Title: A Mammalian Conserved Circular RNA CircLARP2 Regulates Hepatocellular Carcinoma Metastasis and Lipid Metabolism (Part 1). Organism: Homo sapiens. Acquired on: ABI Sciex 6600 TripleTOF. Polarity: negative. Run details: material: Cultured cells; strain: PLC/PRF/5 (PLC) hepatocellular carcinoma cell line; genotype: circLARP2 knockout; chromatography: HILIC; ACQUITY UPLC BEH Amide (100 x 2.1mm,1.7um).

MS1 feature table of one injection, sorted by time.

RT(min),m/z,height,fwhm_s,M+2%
15.56,822.6322,1.9e5,7,23
15.56,692.6593,1.7e5,9,-
15.57,662.6484,7.6e5,8,11
15.57,970.7550,2.0e5,13,-
15.57,752.6806,1.2e5,8,-
15.57,1008.8045,1.1e5,10,-
15.59,738.6650,1.4e5,8,-
15.61,918.7207,5.4e5,11,21
15.61,1485.9084,2.8e5,10,46
15.63,1417.9207,8.9e5,10,57
15.63,986.7139,1.3e5,11,-
15.63,872.5673,1.2e5,48,-
15.63,1553.8986,1.2e5,9,47
15.65,1012.7268,4.6e5,11,17
15.65,1053.7875,3.3e5,9,22
15.65,1121.7746,1.4e5,9,25
15.65,698.6602,1.2e5,7,-
15.65,723.6178,1.1e5,12,-
15.65,1002.7902,9.6e4,9,-
15.66,1331.9076,2.2e5,9,34
15.66,1080.7116,1.9e5,12,19
15.66,230.9564,1.0e5,45,-
15.68,1079.8030,5.1e5,9,23
15.68,749.6332,2.4e5,6,16
15.68,1147.7910,2.3e5,9,24
15.68,951.7932,1.1e5,8,-
15.68,1215.7789,1.0e5,9,-
15.68,1148.7014,9.9e4,10,-
15.70,739.6047,1.7e5,8,52
15.70,1107.7843,9.7e4,11,26
15.72,1357.9233,1.0e6,10,38
15.72,1379.9051,3.1e5,10,41
15.72,1037.8313,1.4e5,14,-
15.74,1445.9529,6.9e5,14,-
15.74,1443.9373,4.5e5,10,-
15.74,1039.7978,4.0e5,12,31
15.74,1467.9372,1.6e5,16,-
15.74,1511.9270,1.4e5,10,49
15.78,666.6433,1.5e5,6,-
15.78,371.9024,1.2e5,45,-
15.79,1405.9214,4.0e5,9,43
15.79,1473.9015,9.6e4,5,-
15.81,706.6747,1.8e5,11,-
15.83,1471.9687,5.7e5,10,-
15.83,238.9323,2.5e5,46,-
15.83,1493.9554,1.6e5,8,-
15.85,863.6955,8.8e5,5,24
15.85,856.6838,4.4e5,8,25
15.85,909.7013,3.0e5,5,26
15.85,710.6696,2.6e5,6,-
15.85,697.6494,2.3e5,8,-
15.85,830.5950,2.0e5,139,-
15.85,899.6732,1.6e5,5,44
15.85,931.6828,1.6e5,5,-
15.85,748.6859,1.3e5,6,-
15.85,924.6716,1.1e5,8,-
15.85,1042.8220,1.0e5,18,-
15.85,1729.4023,9.9e4,4,-
15.87,670.6302,6.1e5,6,37
15.87,1016.8096,1.7e5,10,32
15.88,1409.9583,8.2e5,8,40
15.88,1431.9386,2.1e5,8,65
15.88,912.7545,1.5e5,5,-
15.90,1497.9830,1.9e5,9,-
15.92,1367.9046,7.2e5,7,-
15.92,676.6635,7.1e5,6,12
15.92,966.7929,3.0e5,9,21
15.92,1319.9062,2.8e5,8,36
15.92,265.1488,2.7e5,210,-
15.92,790.6568,2.1e5,6,-
15.92,992.8091,1.7e5,9,-
15.92,1435.8812,1.7e5,8,-
15.92,1519.8607,1.1e5,9,74
15.92,1429.8825,9.9e4,9,-
15.94,1461.9047,1.1e6,9,38
15.94,739.6597,8.2e5,6,13
15.94,1529.8942,4.2e5,7,40
15.94,1451.8763,2.4e5,7,63
15.94,836.6472,1.5e5,5,-
15.94,1597.8870,1.4e5,7,44
15.94,1591.8651,1.0e5,7,43
15.96,1455.8906,3.3e5,10,49
15.96,1478.8953,2.2e5,14,-
15.96,1523.8758,2.1e5,9,39
15.97,999.8144,3.8e5,8,27
15.97,993.8127,1.4e5,9,-
15.97,928.7402,1.2e5,15,-
15.99,1469.9532,2.7e5,12,-
15.99,1025.8301,2.2e5,10,28
15.99,1459.9748,1.4e5,9,-
15.99,311.0206,1.1e5,23,-
16.01,1479.8935,1.8e5,13,-
16.03,1481.9038,4.0e5,9,52
16.03,1555.9102,3.4e5,10,44
16.03,698.4736,1.1e5,7,-
16.04,1487.9218,1.1e6,10,41
16.04,1477.8897,2.3e5,13,-
16.04,1549.8929,2.0e5,9,46
16.04,1435.8943,1.8e5,6,-
16.08,293.1768,3.1e5,52,-
